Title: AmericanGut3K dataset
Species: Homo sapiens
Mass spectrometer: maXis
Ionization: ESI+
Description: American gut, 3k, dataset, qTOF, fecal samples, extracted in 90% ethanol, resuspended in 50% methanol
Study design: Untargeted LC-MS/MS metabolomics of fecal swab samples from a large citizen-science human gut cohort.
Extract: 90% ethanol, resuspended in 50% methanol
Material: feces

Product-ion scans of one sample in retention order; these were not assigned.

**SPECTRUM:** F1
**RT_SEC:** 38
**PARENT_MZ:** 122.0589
m/z | I
122.0578 | 999
84.0819 | 47

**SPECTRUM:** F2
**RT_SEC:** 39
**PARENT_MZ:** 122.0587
m/z | I
122.0597 | 999
93.0764 | 62
104.0099 | 24

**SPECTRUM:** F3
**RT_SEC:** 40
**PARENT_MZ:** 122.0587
m/z | I
122.0582 | 999
120.0791 | 68
106.0721 | 33

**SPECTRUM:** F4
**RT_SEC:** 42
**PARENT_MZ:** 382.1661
m/z | I
283.0998 | 999
220.0508 | 711
202.0391 | 684
184.0290 | 441
301.1093 | 383
284.1017 | 247
156.0361 | 103
174.0426 | 100
302.1075 | 49
324.1309 | 49
138.0215 | 44
226.1270 | 43
203.0451 | 42
273.1115 | 40
166.0833 | 37
212.0939 | 35
187.1380 | 35
255.1038 | 35
211.0881 | 31
225.0642 | 30
382.1631 | 30
138.0574 | 29

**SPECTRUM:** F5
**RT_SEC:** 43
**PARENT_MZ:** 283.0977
m/z | I
202.0410 | 999
220.0499 | 843
184.0303 | 269
174.0430 | 194
156.0358 | 163
203.0441 | 106
138.0153 | 99
192.0551 | 82
221.0548 | 82
143.1125 | 75
154.0887 | 64
242.0804 | 54
177.1753 | 49
179.0690 | 47
200.0056 | 45
93.0717 | 42
102.9657 | 42
129.0873 | 40
210.0031 | 40
175.0492 | 38
158.9043 | 36
182.0805 | 36

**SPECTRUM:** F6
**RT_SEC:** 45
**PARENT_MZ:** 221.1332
m/z | I
122.0582 | 999
221.1305 | 309
203.1197 | 142
140.0708 | 82
123.0632 | 76
206.1169 | 41
150.1039 | 36
116.0713 | 27
134.0665 | 26
160.1021 | 22
205.1963 | 21

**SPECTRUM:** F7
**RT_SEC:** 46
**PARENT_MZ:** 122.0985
m/z | I
122.0967 | 999
120.0852 | 42
105.0459 | 38

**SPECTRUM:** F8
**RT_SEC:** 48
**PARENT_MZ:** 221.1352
m/z | I
203.1205 | 999
122.0594 | 690
140.0724 | 123
123.0625 | 114
204.1222 | 108
116.0705 | 101
202.1415 | 99
111.0242 | 80
171.0749 | 71
173.9744 | 65
135.0634 | 63
179.0767 | 63
107.0479 | 58
99.1147 | 54
198.9636 | 54
187.1343 | 52
206.1179 | 52
134.0575 | 50
176.1101 | 50
178.1368 | 50
95.0884 | 47

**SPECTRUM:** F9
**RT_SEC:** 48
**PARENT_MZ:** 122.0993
m/z | I
122.0973 | 999
120.0799 | 161
113.9662 | 82
80.9888 | 71
112.1135 | 49

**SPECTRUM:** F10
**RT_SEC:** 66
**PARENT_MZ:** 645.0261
m/z | I
645.0256 | 999
639.9739 | 231
589.0212 | 205
283.9865 | 199
355.0727 | 199
496.9143 | 199
283.9554 | 179
302.9405 | 172
428.9551 | 172
393.9736 | 159
447.9782 | 159
530.1866 | 152
549.1342 | 152
295.1281 | 146
482.0797 | 146
510.9274 | 146
231.9415 | 139
294.8452 | 132
455.1237 | 132
499.2238 | 132
383.0919 | 126
414.0706 | 126

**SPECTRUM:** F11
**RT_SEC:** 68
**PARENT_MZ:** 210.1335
m/z | I
150.1040 | 999
175.1201 | 877
154.0800 | 780
158.0928 | 682
193.0969 | 682
164.0692 | 658
145.9795 | 634
175.1386 | 609
164.9873 | 585
175.0994 | 585
137.1037 | 536
160.0366 | 536
134.0902 | 512
174.9885 | 463
195.1225 | 414

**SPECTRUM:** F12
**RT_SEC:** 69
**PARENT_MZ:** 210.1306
m/z | I
149.1022 | 999
150.0699 | 760
90.0949 | 717
150.9675 | 651
198.1305 | 630
176.1047 | 608
122.0212 | 565
167.0669 | 565
178.0475 | 565
186.0678 | 565
191.1316 | 565
183.0139 | 456
140.9146 | 434
204.0181 | 413
210.1292 | 413
163.0905 | 348
